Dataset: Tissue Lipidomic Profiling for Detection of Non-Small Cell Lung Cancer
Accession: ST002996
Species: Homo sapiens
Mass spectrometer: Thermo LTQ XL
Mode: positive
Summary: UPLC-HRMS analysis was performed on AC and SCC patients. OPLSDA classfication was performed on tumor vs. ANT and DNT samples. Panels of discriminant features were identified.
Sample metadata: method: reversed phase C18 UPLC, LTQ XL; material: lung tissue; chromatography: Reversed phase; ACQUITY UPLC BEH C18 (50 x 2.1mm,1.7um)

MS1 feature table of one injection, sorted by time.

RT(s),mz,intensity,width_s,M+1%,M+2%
311,530.4551,3.2e5,12,-,-
311,750.5619,3.1e5,15,-,-
311,834.5928,3.0e5,13,44,-
311,247.1657,1.2e5,109,-,-
313,686.1811,2.6e6,15,58,45
313,508.4721,8.5e5,15,31,-
313,490.4616,4.7e5,12,39,-
313,172.1331,1.5e5,114,-,-
313,371.1009,1.3e5,17,-,-
313,791.4540,1.1e5,13,-,-
313,236.1675,1.1e5,44,-,-
313,733.5835,1.1e5,17,-,-
313,343.2951,1.1e5,27,-,-
315,620.5008,4.7e5,15,43,-
315,750.5033,3.2e5,17,46,-
315,801.4810,2.6e5,15,42,-
315,616.4672,1.9e5,12,42,-
315,388.2539,1.4e5,61,-,-
315,658.5249,1.4e5,22,-,-
315,736.4887,1.4e5,34,-,-
316,702.5092,3.6e5,8,-,-
316,742.4781,2.8e5,20,-,-
316,124.0394,2.5e5,276,-,-
316,729.0188,2.2e5,12,-,-
316,773.5505,1.6e5,13,-,-
318,726.5035,1.2e6,17,43,-
318,798.5651,4.9e5,40,57,-
318,868.5247,2.2e5,15,70,-
318,622.4795,2.0e5,17,-,-
318,116.1390,1.9e5,8,-,-
318,102.1413,1.8e5,12,-,-
320,626.2146,1.2e6,13,58,40
320,776.5187,9.2e5,17,55,-
320,852.5497,8.6e5,17,49,-
320,584.5608,2.9e5,17,-,-
320,792.4926,2.4e5,15,-,-
320,818.5074,1.9e5,27,-,-
320,102.1011,1.4e5,12,-,-
320,814.5926,1.2e5,13,-,-
323,1169.7138,7.6e5,17,53,-
325,384.3466,2.1e6,322,-,-
325,626.5359,7.5e5,12,52,-
325,726.5402,5.8e5,8,34,-
325,566.5131,3.1e5,8,-,-
325,116.1479,2.2e5,20,-,-
325,716.5643,2.1e5,13,-,-
325,526.5189,2.0e5,13,-,-
326,719.5690,2.1e6,10,39,-
326,705.5506,1.2e6,10,30,-
326,748.5477,7.3e5,18,-,-
326,812.5182,7.2e5,12,53,-
326,562.3909,4.8e5,12,-,-
326,826.5931,4.7e5,20,-,-
326,702.5095,4.6e5,8,-,-
326,225.2089,4.1e5,10,-,-
326,767.5415,3.8e5,31,-,-
326,596.4910,3.5e5,23,-,-
326,810.5972,3.0e5,10,-,-
326,189.0732,2.0e5,28,-,-
326,739.5447,1.9e5,23,-,-
326,804.6100,1.8e5,17,-,-
328,762.5317,2.0e6,13,47,-
328,737.5785,1.4e6,10,39,-
328,728.5765,1.4e6,33,-,-
328,888.5744,4.8e5,13,56,-
328,717.5533,4.0e5,18,-,-
328,550.4231,4.0e5,12,-,-
328,704.4569,3.8e5,22,-,-
328,846.5976,3.4e5,31,69,-
328,425.3774,2.3e5,22,-,-
328,578.5135,2.0e5,16,-,-
328,865.5775,1.6e5,17,-,-
328,175.3880,1.6e5,22,-,-
330,742.5367,2.8e6,16,40,-
330,797.5261,2.3e6,20,51,-
330,311.2575,1.8e6,13,22,-
330,793.4975,1.7e6,15,47,-
330,748.5189,1.7e6,18,29,-
330,819.5128,1.4e6,15,50,-
330,387.2887,1.3e6,38,36,-
330,734.5716,1.2e6,18,57,-
330,745.5005,1.1e6,12,-,-
330,762.5027,1.0e6,20,51,-
330,779.5175,9.7e5,10,-,-
330,823.5453,7.8e5,16,42,-
330,576.4976,6.8e5,18,-,-
330,657.2339,6.8e5,12,-,-
330,860.6066,6.6e5,17,53,-
330,389.3045,6.5e5,20,-,-
330,659.5101,6.4e5,7,-,-
330,767.4828,5.1e5,15,-,-
330,378.2420,4.5e5,13,-,-
330,701.5067,3.8e5,17,-,-
330,758.4972,3.6e5,18,55,-
330,750.5402,3.5e5,10,-,-
330,863.6259,3.4e5,15,-,-
330,597.4865,3.4e5,23,-,-
330,427.3779,3.0e5,21,-,-
330,636.4579,3.0e5,8,-,-
330,761.5095,2.6e5,18,-,-
